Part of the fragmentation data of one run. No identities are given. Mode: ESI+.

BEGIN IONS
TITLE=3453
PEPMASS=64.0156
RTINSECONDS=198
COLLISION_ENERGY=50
43.6304 72
48.9456 100
49.9192 97
52.5883 73
61.0642 75
END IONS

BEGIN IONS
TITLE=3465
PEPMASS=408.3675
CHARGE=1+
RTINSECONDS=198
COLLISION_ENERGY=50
54.5598 91
56.5462 84
62.4512 79
79.7744 100
86.8857 91
116.3466 78
END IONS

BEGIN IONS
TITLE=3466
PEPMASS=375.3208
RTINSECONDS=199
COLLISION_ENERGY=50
52.3747 91
53.6274 83
68.0726 84
101.3291 100
210.0326 84
350.1740 92
END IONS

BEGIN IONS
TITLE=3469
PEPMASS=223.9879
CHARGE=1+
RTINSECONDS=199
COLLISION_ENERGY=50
78.3094 97
202.4804 100
END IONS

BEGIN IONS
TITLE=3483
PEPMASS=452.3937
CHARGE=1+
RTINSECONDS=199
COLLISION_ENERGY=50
66.9346 60
89.0598 100
250.8371 64
373.0659 56
412.1849 67
END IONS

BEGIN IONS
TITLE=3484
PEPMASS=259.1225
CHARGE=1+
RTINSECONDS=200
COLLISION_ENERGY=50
82.9661 21
87.0541 26
167.0731 100
259.1215 30
END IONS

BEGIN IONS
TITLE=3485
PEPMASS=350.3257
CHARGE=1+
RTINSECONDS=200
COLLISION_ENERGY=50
53.4113 85
63.3009 100
179.8123 96
END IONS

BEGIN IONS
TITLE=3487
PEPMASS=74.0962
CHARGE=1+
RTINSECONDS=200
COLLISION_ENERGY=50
58.3768 100
END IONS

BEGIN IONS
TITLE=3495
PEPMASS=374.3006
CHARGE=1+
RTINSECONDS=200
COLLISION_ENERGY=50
50.0604 87
61.0789 100
223.8483 85
274.9572 84
END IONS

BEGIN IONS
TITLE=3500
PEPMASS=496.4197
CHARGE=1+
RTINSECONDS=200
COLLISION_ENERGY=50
57.6608 98
68.2554 85
142.3942 95
150.1385 98
270.2972 99
338.2178 100
END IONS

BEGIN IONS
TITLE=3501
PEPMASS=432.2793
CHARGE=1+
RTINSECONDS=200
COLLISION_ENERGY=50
107.8253 78
151.8606 78
160.2946 80
171.2245 85
238.5978 83
309.4130 87
340.8529 100
END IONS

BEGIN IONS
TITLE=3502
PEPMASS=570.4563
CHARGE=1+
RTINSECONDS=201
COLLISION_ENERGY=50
95.6460 92
99.3235 100
149.1197 89
316.7780 79
END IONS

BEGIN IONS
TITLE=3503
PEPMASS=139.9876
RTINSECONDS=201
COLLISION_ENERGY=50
42.4646 63
51.6852 65
55.7204 58
59.1882 59
79.6215 68
116.9716 100
END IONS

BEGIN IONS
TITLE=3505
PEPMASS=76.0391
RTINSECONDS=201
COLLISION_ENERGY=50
46.2588 24
46.7114 24
53.6761 20
54.9780 21
69.7372 21
70.2193 21
70.4569 23
76.0390 100
END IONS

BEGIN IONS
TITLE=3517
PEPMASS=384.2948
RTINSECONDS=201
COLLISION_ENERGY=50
59.0493 100
81.4333 86
205.6792 77
276.7135 77
END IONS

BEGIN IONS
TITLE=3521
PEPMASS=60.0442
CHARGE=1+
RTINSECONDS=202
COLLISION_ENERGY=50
42.0337 1
43.0178 31
60.0443 100
END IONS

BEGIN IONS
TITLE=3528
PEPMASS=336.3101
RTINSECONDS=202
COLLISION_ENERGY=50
56.1437 85
59.7291 85
64.5307 98
81.4243 83
94.4103 85
102.8218 91
134.8475 100
179.7225 90
END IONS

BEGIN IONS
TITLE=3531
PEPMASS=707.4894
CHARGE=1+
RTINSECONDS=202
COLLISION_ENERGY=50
239.4535 87
550.8304 100
693.4395 95
END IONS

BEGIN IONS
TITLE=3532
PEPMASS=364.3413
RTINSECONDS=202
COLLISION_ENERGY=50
54.7761 88
62.3979 95
68.6027 93
75.3332 92
101.7130 86
190.7411 100
228.4438 89
265.6493 99
END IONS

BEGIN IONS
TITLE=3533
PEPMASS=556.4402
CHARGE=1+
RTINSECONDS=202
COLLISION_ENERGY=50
59.5086 100
83.6690 83
175.0028 88
399.8561 84
END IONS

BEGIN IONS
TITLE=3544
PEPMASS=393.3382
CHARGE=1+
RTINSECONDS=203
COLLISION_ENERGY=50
67.5648 8
73.5117 9
77.5486 8
107.7956 8
128.3999 9
251.1674 22
252.8577 9
322.2523 100
END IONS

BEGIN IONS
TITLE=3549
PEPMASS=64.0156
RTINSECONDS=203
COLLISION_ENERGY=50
42.1538 95
44.4814 100
50.6982 82
END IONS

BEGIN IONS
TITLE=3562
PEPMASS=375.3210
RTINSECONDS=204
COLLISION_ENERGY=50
81.2174 79
169.8559 100
193.7673 76
218.8729 82
END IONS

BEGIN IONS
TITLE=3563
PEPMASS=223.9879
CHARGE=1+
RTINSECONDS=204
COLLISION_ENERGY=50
57.3374 73
66.0504 100
69.1468 81
87.2256 92
89.0376 71
126.6278 80
129.7040 81
215.6580 77
END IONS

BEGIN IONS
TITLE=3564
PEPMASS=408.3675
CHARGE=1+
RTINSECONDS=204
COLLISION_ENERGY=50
59.3802 80
60.8932 100
67.1375 76
80.3547 77
83.7023 63
95.2726 69
330.5419 77
404.0545 69
END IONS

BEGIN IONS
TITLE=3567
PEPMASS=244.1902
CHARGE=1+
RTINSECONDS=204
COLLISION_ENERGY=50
57.0704 100
64.8982 86
83.0434 93
193.0465 98
END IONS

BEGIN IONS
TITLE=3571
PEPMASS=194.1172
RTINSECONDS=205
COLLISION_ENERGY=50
49.0732 14
58.0652 29
107.0491 27
135.0439 100
194.1165 89
END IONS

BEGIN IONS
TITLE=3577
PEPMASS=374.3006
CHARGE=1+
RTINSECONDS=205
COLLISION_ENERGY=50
82.7375 95
103.0352 100
END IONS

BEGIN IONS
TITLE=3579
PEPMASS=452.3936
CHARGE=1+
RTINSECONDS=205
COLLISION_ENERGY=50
52.6706 81
73.8618 77
78.7678 71
89.0594 100
94.6260 76
94.6527 77
197.9986 71
271.1430 77
END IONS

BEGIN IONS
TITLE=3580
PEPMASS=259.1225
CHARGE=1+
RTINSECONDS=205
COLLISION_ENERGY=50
68.9876 21
102.0281 26
122.9895 22
167.0730 100
END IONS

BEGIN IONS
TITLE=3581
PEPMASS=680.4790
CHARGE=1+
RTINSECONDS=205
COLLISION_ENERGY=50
101.5014 85
138.6810 82
256.3553 83
301.1595 88
303.6319 90
428.2522 87
522.3803 100
END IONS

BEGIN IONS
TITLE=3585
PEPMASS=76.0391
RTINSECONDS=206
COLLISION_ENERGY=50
45.2360 17
48.7766 17
48.9415 18
57.0047 17
62.6276 17
65.5159 18
69.3706 22
76.0393 100
END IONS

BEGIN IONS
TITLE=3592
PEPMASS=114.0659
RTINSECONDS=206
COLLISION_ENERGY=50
44.0493 73
52.0495 14
68.0492 21
111.8423 14
114.0660 100
END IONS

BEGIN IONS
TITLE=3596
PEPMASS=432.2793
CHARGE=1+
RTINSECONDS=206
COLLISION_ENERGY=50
85.5752 86
89.0604 100
90.4056 89
99.1722 83
120.3658 90
228.4285 88
END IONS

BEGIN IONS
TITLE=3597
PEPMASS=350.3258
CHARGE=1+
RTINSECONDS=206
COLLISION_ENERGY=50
56.2828 70
68.9287 100
199.8397 87
END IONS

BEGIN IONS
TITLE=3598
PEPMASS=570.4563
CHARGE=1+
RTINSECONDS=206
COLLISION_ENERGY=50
84.1854 90
94.6726 78
228.4215 100
246.5315 85
351.1032 89
409.1752 98
END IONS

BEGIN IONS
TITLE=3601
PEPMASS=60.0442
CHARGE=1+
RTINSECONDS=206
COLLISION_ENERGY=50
42.0338 1
43.0178 30
60.0443 100
END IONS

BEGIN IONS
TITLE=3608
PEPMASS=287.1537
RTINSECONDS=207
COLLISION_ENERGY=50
68.8803 16
81.0700 17
97.0050 38
98.9796 15
177.0677 63
180.0806 100
181.0890 28
END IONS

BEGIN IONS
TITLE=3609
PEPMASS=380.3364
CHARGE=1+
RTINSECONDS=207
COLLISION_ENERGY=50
51.6374 71
130.9490 100
215.3967 79
234.4493 70
END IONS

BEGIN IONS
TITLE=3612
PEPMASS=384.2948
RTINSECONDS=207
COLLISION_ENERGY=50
59.0491 100
82.9491 62
113.0966 57
212.1924 57
END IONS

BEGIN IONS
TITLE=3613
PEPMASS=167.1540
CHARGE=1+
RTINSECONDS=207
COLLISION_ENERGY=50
50.3966 41
65.0199 41
65.1551 40
86.9132 34
114.7131 35
144.8022 42
167.1543 100
END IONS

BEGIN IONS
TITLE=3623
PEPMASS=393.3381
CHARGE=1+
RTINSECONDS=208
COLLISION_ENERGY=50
94.9275 10
203.9106 11
234.2428 10
250.1612 24
251.1665 27
286.9313 13
322.2530 100
END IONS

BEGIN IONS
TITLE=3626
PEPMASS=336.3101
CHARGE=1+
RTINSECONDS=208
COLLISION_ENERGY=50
65.0414 99
67.0342 90
68.2936 93
90.1584 100
99.4775 84
120.9196 96
END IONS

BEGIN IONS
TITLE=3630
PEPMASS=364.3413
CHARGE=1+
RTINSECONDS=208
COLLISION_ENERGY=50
59.2291 74
59.8275 69
60.3877 66
70.4393 81
75.2547 64
94.4864 100
127.9280 70
162.2042 71
266.3732 73
END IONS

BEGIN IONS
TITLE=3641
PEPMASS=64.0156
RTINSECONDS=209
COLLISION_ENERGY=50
40.9009 89
44.3843 100
45.3715 97
45.7062 95
46.0937 95
47.6347 89
47.7337 88
49.2653 87
49.6185 100
50.0709 83
51.0660 87
51.1094 96
52.9547 85
54.3445 91
55.1964 88
55.4259 95
55.7169 91
60.5942 89
END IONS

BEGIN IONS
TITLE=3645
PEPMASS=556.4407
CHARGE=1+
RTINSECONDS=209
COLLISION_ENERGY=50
89.0596 100
92.1770 75
END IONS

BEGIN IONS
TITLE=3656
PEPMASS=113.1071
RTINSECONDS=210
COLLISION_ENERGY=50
96.0809 8
113.1072 100
END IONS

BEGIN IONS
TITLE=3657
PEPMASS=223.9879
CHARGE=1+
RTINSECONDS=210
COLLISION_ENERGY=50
55.7959 86
62.7944 96
75.7597 88
80.3019 88
94.4519 100
167.2608 78
END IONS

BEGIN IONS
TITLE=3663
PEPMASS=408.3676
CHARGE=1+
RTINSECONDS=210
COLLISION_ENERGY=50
139.1172 90
194.8914 95
278.3500 98
295.9277 100
345.7556 94
END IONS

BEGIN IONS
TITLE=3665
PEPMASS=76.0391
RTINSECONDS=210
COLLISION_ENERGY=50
76.0392 100
END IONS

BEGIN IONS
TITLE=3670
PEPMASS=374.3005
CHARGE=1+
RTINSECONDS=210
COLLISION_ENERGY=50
55.5201 70
94.8054 71
94.8189 100
117.5690 62
121.9344 68
142.1255 74
201.5944 73
END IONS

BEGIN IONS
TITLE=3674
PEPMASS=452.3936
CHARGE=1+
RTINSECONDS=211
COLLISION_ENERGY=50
52.9667 76
83.0091 80
88.9821 81
90.9590 75
228.1394 100
END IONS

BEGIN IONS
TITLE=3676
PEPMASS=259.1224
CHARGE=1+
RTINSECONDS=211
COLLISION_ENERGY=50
73.8922 26
167.0728 100
180.1434 22
254.8481 22
259.1232 44
END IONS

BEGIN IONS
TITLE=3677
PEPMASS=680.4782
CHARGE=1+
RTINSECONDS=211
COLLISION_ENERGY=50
94.2674 100
383.0688 98
END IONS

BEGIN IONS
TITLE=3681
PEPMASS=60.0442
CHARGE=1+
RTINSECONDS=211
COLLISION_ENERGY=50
42.0337 1
43.0178 33
60.0443 100
END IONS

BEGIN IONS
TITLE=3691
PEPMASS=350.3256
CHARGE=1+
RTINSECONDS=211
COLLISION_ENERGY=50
55.6481 98
66.4197 95
67.1377 87
86.1191 100
160.7188 94
END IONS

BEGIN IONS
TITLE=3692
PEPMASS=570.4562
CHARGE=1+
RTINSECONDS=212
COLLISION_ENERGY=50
89.0595 100
93.9692 53
133.0861 64
154.0315 54
END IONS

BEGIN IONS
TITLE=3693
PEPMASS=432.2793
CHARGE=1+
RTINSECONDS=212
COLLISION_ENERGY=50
65.6464 74
66.2565 86
68.6674 82
68.9985 71
118.5241 80
123.9471 100
192.6969 81
408.8721 80
END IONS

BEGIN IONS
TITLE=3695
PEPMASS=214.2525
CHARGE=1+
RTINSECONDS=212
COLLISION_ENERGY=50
51.9331 48
65.0321 47
95.2258 56
214.2528 100
END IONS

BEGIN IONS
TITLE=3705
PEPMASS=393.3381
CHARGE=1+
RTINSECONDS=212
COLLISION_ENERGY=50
69.6264 11
76.6258 10
250.1191 10
250.1576 9
322.2520 100
END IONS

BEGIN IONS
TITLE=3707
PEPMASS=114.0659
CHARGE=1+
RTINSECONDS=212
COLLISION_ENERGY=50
44.0494 88
114.0664 100
END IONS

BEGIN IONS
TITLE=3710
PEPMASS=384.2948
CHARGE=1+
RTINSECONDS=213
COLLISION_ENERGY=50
123.0786 100
127.8958 85
141.1162 85
198.2024 90
297.8302 87
END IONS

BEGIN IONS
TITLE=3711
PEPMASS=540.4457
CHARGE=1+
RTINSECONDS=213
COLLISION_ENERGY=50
89.0599 100
99.9198 81
188.0150 82
190.9204 88
END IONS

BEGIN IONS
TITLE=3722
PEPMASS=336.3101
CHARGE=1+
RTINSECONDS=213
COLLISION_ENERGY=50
52.4126 70
65.3905 73
68.6803 76
73.6360 74
79.9256 87
82.6225 79
86.6489 90
97.9695 82
135.7168 77
160.2457 79
208.2979 100
228.4408 73
END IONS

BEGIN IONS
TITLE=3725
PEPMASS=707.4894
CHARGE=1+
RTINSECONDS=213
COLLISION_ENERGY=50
79.0765 78
82.6834 94
182.5315 79
256.3959 100
420.6075 93
END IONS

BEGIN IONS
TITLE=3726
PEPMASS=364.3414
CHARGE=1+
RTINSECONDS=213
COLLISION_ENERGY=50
51.9521 95
130.6467 97
255.7410 92
327.7702 100
END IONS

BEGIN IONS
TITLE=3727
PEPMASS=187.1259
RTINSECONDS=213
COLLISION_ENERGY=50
51.0275 29
55.0295 34
57.9599 27
118.9677 55
119.9754 100
END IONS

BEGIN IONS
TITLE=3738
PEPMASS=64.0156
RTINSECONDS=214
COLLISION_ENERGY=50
49.7554 100
59.1979 98
END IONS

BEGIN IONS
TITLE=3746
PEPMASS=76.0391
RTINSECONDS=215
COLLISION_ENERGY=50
41.8750 26
76.0393 100
END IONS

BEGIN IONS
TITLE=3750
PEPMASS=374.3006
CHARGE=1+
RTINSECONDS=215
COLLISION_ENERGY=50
94.8530 82
97.9349 72
98.1375 100
104.5889 97
180.9371 79
END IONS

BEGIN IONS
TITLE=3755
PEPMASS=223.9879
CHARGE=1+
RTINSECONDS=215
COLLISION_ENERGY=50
52.7288 100
58.7973 98
66.5264 91
97.8755 93
114.9481 96
END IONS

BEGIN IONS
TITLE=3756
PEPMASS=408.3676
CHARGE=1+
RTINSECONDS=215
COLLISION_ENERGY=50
50.1792 88
51.3471 85
51.9462 93
53.3368 93
206.5139 83
228.4235 100
378.3717 94
END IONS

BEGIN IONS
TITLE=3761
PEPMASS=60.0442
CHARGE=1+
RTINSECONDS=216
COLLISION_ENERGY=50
42.0337 1
43.0178 30
60.0443 100
END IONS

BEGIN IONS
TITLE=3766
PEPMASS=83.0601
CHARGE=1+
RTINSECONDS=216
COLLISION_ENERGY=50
42.0337 100
83.0603 18
END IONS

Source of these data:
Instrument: Thermo Orbitrap Exploris 240
This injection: run type: blank
Project: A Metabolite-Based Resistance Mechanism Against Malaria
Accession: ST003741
